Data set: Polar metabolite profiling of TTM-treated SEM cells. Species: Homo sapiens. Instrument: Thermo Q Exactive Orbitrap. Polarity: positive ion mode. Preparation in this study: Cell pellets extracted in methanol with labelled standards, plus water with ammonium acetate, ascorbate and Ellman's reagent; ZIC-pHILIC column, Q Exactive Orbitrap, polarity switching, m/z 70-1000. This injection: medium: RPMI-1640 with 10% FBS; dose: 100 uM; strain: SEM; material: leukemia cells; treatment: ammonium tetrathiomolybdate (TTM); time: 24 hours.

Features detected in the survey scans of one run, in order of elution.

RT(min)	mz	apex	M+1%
8.12	378.152	2.8e5	-
8.12	431.145	2.8e5	-
8.12	430.137	2.7e5	-
8.12	416.120	2.6e5	-
8.12	312.072	2.6e5	-
8.12	240.051	2.5e5	-
8.12	178.123	2.4e5	-
8.12	251.124	2.4e5	-
8.12	300.995	2.3e5	-
8.12	452.141	2.2e5	-
8.12	370.135	2.2e5	-
8.12	140.035	2.2e5	-
8.12	285.072	2.2e5	-
8.14	194.118	8.3e5	-
8.14	297.028	7.7e5	-
8.14	183.041	7.4e5	-
8.14	324.093	7.1e5	-
8.14	281.068	5.8e5	-
8.14	374.109	5.6e5	-
8.14	268.046	5.4e5	-
8.14	100.112	5.3e5	-
8.14	335.109	5.2e5	-
8.14	330.083	5.1e5	-
8.14	283.093	5.0e5	-
8.14	295.052	5.0e5	-
8.14	125.035	4.9e5	-
8.14	254.067	4.8e5	-
8.14	342.050	4.5e5	-
8.14	333.082	4.4e5	-
8.14	288.071	4.3e5	-
8.14	331.114	4.3e5	-
8.14	382.136	4.2e5	-
8.14	721.509	4.1e5	-
8.14	258.061	3.9e5	-
8.14	410.043	3.9e5	-
8.14	188.104	3.6e5	-
8.14	315.081	3.6e5	-
8.14	342.083	3.5e5	-
8.14	311.088	3.4e5	-
8.14	226.093	3.4e5	-
